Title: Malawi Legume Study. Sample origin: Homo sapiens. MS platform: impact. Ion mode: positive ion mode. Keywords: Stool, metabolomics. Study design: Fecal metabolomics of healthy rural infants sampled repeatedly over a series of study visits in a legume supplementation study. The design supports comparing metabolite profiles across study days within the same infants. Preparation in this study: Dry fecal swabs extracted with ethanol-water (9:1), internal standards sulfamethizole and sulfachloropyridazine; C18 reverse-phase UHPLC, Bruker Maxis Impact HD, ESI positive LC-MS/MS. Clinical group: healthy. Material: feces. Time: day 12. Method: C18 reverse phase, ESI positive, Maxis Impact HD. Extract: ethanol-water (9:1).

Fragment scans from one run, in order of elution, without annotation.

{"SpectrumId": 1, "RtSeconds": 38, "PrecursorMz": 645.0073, "data": [[645.0079, 999], [476.2080, 369], [591.9949, 359], [266.9514, 349], [416.0417, 340], [273.9744, 330], [206.9348, 320], [523.3974, 310], [547.6679, 281], [552.6072, 281]]}

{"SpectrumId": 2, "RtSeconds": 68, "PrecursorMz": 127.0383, "data": [[127.0373, 999], [84.9582, 329], [82.0210, 89], [114.0441, 86], [98.9826, 83], [102.9705, 77], [109.9879, 74], [120.9786, 72]]}

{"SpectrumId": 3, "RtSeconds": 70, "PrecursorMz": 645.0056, "data": [[642.8776, 999], [301.9595, 908], [350.8949, 908], [413.4972, 908], [598.4466, 878], [299.8947, 848], [404.9188, 817], [344.0551, 787], [273.9413, 727], [538.6769, 727]]}

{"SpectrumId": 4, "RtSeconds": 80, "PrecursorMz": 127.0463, "data": [[84.9599, 999], [120.9842, 417], [109.0282, 395], [114.0282, 263], [102.9716, 241]]}

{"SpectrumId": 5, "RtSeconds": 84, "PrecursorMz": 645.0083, "data": [[357.2458, 999], [453.9338, 937], [505.8998, 937], [616.7960, 937], [286.9553, 843], [406.2148, 843], [430.8144, 812], [502.9902, 780], [549.9645, 749], [188.9917, 718]]}

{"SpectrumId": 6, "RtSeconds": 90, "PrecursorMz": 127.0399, "data": [[127.0381, 999], [84.9603, 417], [102.9720, 152], [80.0494, 30]]}

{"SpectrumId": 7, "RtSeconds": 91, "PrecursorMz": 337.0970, "data": [[154.1885, 999], [191.1072, 936], [216.0200, 936], [109.0647, 843], [231.0289, 749], [322.2580, 749], [331.2218, 749], [132.9279, 718], [219.0190, 718], [280.0380, 718]]}

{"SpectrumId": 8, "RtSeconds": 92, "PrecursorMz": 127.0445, "data": [[102.9715, 999], [84.9574, 939], [109.0339, 373], [85.0438, 325], [81.0320, 301], [86.9454, 289], [120.9639, 277], [98.9845, 229]]}

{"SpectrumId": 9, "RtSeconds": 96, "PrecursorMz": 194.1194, "data": [[194.1155, 999], [135.0451, 317], [109.0526, 101], [175.0251, 101], [154.9767, 82], [84.9614, 73], [177.0865, 60], [134.0129, 51]]}

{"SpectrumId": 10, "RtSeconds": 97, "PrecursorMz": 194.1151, "data": [[194.1181, 999], [135.0436, 302], [131.0545, 109], [136.0472, 82], [172.0258, 82], [109.1004, 74], [152.9697, 72], [182.0226, 72], [188.9621, 64], [136.0106, 61]]}

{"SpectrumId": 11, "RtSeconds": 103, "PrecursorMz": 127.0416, "data": [[127.0398, 999], [84.9597, 484], [120.9793, 49], [99.0443, 42], [109.0414, 42], [82.0519, 32], [110.0045, 30], [111.9929, 29], [116.9423, 25]]}

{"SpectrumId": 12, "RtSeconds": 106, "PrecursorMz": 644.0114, "data": [[644.0126, 999], [541.1785, 82], [463.9325, 78], [579.1376, 74], [481.1356, 72], [483.9982, 65], [530.7504, 65], [566.4641, 61], [362.9306, 59], [466.3144, 59]]}

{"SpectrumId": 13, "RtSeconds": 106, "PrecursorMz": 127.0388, "data": [[127.0388, 999], [84.9604, 397], [88.0262, 108], [109.0338, 66]]}

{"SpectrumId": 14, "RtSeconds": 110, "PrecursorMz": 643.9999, "data": [[641.0106, 999], [577.5121, 804], [332.3411, 782], [191.0410, 716], [598.8915, 673], [537.7924, 651], [407.0888, 630], [496.2863, 630], [337.9054, 608], [545.6383, 608]]}

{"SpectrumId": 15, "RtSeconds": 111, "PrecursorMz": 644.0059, "data": [[644.0137, 999], [557.8204, 98], [623.0324, 95], [485.9130, 86], [139.0625, 77], [396.8854, 77], [500.9900, 77], [294.9732, 74], [353.9653, 74], [385.7770, 74]]}

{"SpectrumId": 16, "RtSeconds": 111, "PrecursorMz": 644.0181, "data": [[644.0129, 999], [641.5167, 75], [567.8786, 67], [249.8394, 64], [528.1868, 56], [405.8886, 45], [177.0090, 42], [406.2835, 42], [600.6840, 41], [337.0569, 38]]}

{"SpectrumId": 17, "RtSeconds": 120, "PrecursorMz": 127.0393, "data": [[127.0388, 999], [84.9595, 305], [102.9694, 167], [120.9818, 108], [120.9594, 44], [81.0322, 43], [85.9634, 30], [109.0301, 27]]}

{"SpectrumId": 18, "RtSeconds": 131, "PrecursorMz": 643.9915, "data": [[416.9399, 999], [560.6486, 922], [321.0367, 846], [450.8544, 769], [348.0547, 743], [548.0540, 743], [413.6909, 717], [490.9685, 717], [270.9099, 691], [317.9782, 691]]}

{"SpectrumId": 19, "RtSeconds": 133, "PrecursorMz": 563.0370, "data": [[293.0139, 999], [295.0114, 292], [271.0316, 247], [294.0073, 225], [363.0105, 139], [364.0076, 111], [345.0094, 109], [156.0088, 101], [291.1169, 89], [345.9980, 84]]}

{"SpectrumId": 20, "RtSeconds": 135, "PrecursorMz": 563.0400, "data": [[293.0139, 999], [294.0136, 188], [311.0241, 146], [271.0330, 127], [156.0088, 120], [295.0148, 116], [363.0132, 97], [406.8932, 95], [451.5041, 85], [331.0023, 76]]}

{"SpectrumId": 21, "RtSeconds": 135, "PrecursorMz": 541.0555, "data": [[271.0299, 999], [156.0107, 350], [272.0320, 144], [271.9932, 97], [472.9145, 97], [326.0265, 90], [363.0067, 79], [470.9572, 79], [437.7994, 74], [407.2823, 67]]}

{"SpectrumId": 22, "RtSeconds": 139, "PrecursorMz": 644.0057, "data": [[644.0120, 999], [376.8609, 111], [203.0467, 108], [425.4062, 108], [438.2771, 100], [591.7392, 97], [595.1588, 97], [481.3457, 91], [358.2306, 85], [479.4596, 83]]}

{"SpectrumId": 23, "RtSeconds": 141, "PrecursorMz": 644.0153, "data": [[644.0154, 999], [485.7971, 85], [130.0654, 80], [453.4069, 77], [369.0506, 72], [386.9811, 69], [539.9888, 69], [601.2363, 66], [337.1273, 61], [432.1331, 61]]}

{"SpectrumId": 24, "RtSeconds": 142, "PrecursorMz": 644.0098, "data": [[644.0063, 999], [189.0132, 137], [508.7664, 103], [405.3385, 99], [415.1335, 96], [481.1574, 92], [389.8691, 89], [296.8414, 86], [541.5092, 86], [596.7275, 86]]}

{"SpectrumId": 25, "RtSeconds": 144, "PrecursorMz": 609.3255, "data": [[609.3257, 999], [381.1779, 244], [127.0860, 165], [229.1564, 130], [155.0812, 102], [532.5904, 95], [353.1827, 86], [253.1439, 79], [302.9710, 74], [350.1411, 70]]}

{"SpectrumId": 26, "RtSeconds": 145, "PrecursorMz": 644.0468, "data": [[640.9855, 999], [580.9473, 672], [538.4724, 581], [404.9170, 563], [541.8693, 545], [384.2528, 526], [305.0849, 508], [498.8391, 508], [395.9974, 490], [418.9135, 490]]}

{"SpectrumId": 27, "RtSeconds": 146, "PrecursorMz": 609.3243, "data": [[609.3219, 999], [381.1793, 160], [353.1817, 109], [155.0822, 85], [337.1014, 75], [127.0861, 74], [227.1008, 60], [229.1546, 56], [165.0023, 49], [422.6847, 48]]}

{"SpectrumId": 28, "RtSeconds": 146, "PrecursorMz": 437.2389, "data": [[437.2347, 999], [201.0194, 109], [417.1039, 100], [416.0430, 91], [285.9884, 85], [435.1704, 85], [86.0951, 82], [426.4726, 82], [196.9195, 80], [202.9701, 80]]}

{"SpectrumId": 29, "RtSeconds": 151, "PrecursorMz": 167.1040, "data": [[84.9594, 999], [167.1048, 590], [125.9870, 239], [102.9694, 189], [162.0063, 151], [143.9817, 135], [148.0129, 106], [142.9921, 90], [124.0885, 74], [150.0974, 74]]}

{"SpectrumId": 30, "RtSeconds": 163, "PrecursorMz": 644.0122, "data": [[644.0104, 999], [282.9962, 92], [242.9940, 76], [452.8967, 71], [260.9682, 69], [542.0085, 69], [245.1099, 66], [182.9977, 64], [217.9145, 64], [622.1774, 64]]}

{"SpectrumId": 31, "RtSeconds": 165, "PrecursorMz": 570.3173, "data": [[570.3241, 999], [445.0260, 557], [523.1556, 531], [493.4326, 443], [344.0385, 417], [538.2241, 405], [159.0020, 367], [304.8730, 354], [194.9947, 342], [373.3765, 342]]}

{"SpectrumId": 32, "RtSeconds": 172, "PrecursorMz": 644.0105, "data": [[644.0126, 999], [541.9984, 126], [614.9676, 108], [439.0292, 101], [623.9542, 101], [452.3454, 95], [541.4235, 95], [532.9349, 92], [212.9409, 89], [417.6613, 86]]}

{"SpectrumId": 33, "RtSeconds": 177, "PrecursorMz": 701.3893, "data": [[701.3922, 999], [644.0120, 382], [645.0145, 134], [401.4084, 131], [550.3107, 121], [453.1039, 117], [677.1521, 114], [459.1626, 107], [492.5313, 107], [606.9933, 107]]}

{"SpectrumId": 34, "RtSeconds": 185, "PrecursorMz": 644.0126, "data": [[644.0086, 999], [416.2866, 149], [408.1151, 127], [303.0886, 121], [623.3456, 121], [365.8236, 110], [511.9590, 97], [522.9958, 97], [603.2239, 94], [386.7261, 91]]}

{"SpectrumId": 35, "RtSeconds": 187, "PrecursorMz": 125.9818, "data": [[84.9595, 999], [102.9687, 179], [113.0149, 78], [81.0290, 75], [120.9810, 47]]}

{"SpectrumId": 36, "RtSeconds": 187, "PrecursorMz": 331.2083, "data": [[331.2108, 999], [83.0174, 124], [329.1897, 115], [257.0451, 112], [234.0790, 103], [255.1215, 92], [191.0236, 80], [239.0756, 80], [228.0082, 77], [284.8382, 74]]}

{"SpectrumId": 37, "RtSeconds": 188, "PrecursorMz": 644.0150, "data": [[644.0118, 999], [551.9896, 142], [428.0387, 136], [451.9768, 112], [424.1931, 92], [362.8736, 89], [641.3427, 89], [195.9964, 83], [508.7437, 83], [603.5993, 83]]}

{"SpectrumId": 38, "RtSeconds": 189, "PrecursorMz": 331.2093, "data": [[331.2088, 999], [329.1950, 156], [149.0576, 124], [275.9459, 45], [283.0613, 40], [141.0999, 36], [247.0652, 36], [151.0731, 35], [246.0886, 35], [307.0898, 35]]}

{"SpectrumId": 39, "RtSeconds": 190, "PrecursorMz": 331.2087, "data": [[331.2103, 999], [149.0590, 189], [329.1922, 87], [308.8132, 49], [329.1631, 45], [160.0322, 40], [85.0251, 35], [125.0749, 33], [232.9416, 32], [284.9991, 32]]}

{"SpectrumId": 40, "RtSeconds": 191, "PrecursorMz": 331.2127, "data": [[331.2089, 999], [329.1933, 142], [149.0681, 38], [323.1428, 38], [258.0093, 31], [269.0908, 31], [256.0862, 30], [219.0890, 28], [188.9923, 27], [220.1020, 27]]}

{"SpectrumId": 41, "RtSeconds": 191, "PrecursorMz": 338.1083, "data": [[338.1075, 999], [137.0274, 163], [330.3352, 153], [324.9225, 131], [133.0921, 127], [246.9727, 127], [193.1983, 120], [335.8377, 113], [250.0721, 109], [205.1183, 105]]}

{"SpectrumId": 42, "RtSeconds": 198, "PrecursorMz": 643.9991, "data": [[428.1571, 999], [602.9481, 859], [393.0398, 819], [337.1030, 759], [504.1126, 700], [340.8285, 660], [484.5921, 660], [597.2133, 599], [211.9561, 579], [446.9629, 579]]}

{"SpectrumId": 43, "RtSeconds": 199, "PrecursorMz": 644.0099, "data": [[644.0106, 999], [640.9958, 117], [524.2812, 89], [322.9345, 86], [530.9625, 81], [606.7371, 79], [232.8712, 71], [419.0212, 68], [552.4564, 68], [395.9854, 66]]}

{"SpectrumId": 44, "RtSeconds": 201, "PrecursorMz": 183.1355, "data": [[183.1341, 999], [159.9669, 280], [131.9733, 133], [113.9647, 89], [138.0204, 84], [172.0638, 78], [95.0173, 68], [84.9588, 65], [148.9853, 65], [176.9790, 63]]}

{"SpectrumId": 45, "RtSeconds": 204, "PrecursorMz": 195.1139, "data": [[116.0234, 999], [109.9584, 823], [135.0409, 823], [172.9703, 764], [124.0408, 735], [136.0467, 617], [157.9491, 617], [188.9696, 558]]}

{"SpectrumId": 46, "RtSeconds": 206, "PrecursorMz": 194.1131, "data": [[135.0440, 999], [140.0415, 573], [120.0126, 506], [138.0344, 453], [136.9337, 440], [188.9769, 440], [111.0211, 426], [170.0667, 400], [172.9747, 360], [189.0525, 293]]}

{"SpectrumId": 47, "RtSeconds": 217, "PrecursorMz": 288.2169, "data": [[288.2198, 999], [171.0086, 137], [85.0279, 119], [245.9832, 113], [113.0601, 110], [211.0675, 104], [210.1390, 98], [265.0210, 98], [242.9732, 95], [260.9215, 95]]}

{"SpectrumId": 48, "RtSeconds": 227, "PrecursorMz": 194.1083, "data": [[135.0411, 999], [167.0789, 371], [133.0813, 328], [83.0833, 285], [154.9424, 228]]}

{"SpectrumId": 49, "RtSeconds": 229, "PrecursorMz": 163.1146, "data": [[151.0667, 999], [137.0524, 985], [149.0652, 971], [138.0340, 555], [129.0483, 402], [161.0110, 375], [137.0071, 361], [95.0111, 347], [160.1260, 347], [145.0631, 319]]}

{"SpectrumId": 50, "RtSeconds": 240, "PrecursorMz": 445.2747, "data": [[445.2785, 999], [296.0014, 151], [392.9836, 126], [305.1772, 103], [356.4283, 100], [413.2098, 100], [404.9487, 97], [443.2494, 97], [298.9019, 93], [419.0706, 90]]}

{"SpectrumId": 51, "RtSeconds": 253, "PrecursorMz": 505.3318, "data": [[505.3342, 999], [423.1716, 85], [155.0997, 81], [414.9276, 81], [256.1064, 74], [367.2944, 74], [401.8385, 74], [369.1931, 68], [410.2019, 68], [429.1515, 68]]}

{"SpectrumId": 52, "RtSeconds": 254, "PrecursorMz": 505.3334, "data": [[505.3363, 999], [288.9033, 54], [454.0977, 34], [307.1967, 33], [392.1857, 33], [450.5011, 33], [384.6520, 31], [325.2698, 29], [326.0440, 29], [421.2407, 29]]}

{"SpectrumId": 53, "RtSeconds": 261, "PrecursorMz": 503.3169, "data": [[503.3240, 999], [289.2421, 122], [294.9197, 122], [313.1936, 116], [210.0190, 112], [428.6534, 112], [445.9244, 112], [379.0337, 103], [366.8275, 99], [383.2176, 99]]}

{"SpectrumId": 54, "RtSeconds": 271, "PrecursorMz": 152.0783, "data": [[129.0636, 999], [138.0653, 475], [97.9928, 301], [138.0467, 301], [110.9603, 281], [124.0128, 262], [97.9785, 252], [152.0800, 233], [141.0717, 184], [138.9859, 155]]}

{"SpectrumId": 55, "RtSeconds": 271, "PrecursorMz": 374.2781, "data": [[355.2629, 999], [356.2657, 308], [374.2767, 93], [239.1790, 91], [245.1521, 75], [337.2561, 70], [273.1845, 63], [147.1204, 61], [254.2052, 61], [159.1166, 59]]}

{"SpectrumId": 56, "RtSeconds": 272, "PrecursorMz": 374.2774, "data": [[355.2629, 999], [356.2673, 285], [239.1800, 95], [374.2766, 94], [337.2519, 72], [245.1546, 70], [254.2031, 64], [159.1163, 60], [145.1007, 56], [185.1327, 56]]}

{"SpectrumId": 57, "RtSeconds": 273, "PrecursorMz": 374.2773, "data": [[355.2632, 999], [356.2673, 266], [239.1784, 94], [374.2769, 83], [254.2021, 71], [245.1543, 70], [227.1777, 68], [337.2519, 60], [199.1472, 60], [213.1641, 57]]}

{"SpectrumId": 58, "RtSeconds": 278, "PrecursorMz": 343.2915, "data": [[240.2324, 999], [163.0749, 290], [325.2466, 105], [85.0279, 81], [220.0225, 70], [322.0149, 64], [321.1342, 60], [239.8977, 58], [313.2147, 58], [320.3419, 58]]}

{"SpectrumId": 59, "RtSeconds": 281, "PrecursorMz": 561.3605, "data": [[561.3626, 999], [367.3371, 122], [308.9162, 106], [277.7316, 103], [384.1864, 97], [344.0875, 91], [461.8629, 91], [250.9359, 84], [498.9441, 84], [503.1166, 84]]}

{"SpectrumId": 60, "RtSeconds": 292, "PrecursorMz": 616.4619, "data": [[245.9397, 999], [265.9431, 731], [247.9322, 641], [616.4691, 641], [285.9500, 544], [288.9287, 528], [475.9947, 528], [274.9353, 520], [393.9697, 512], [351.9568, 439]]}
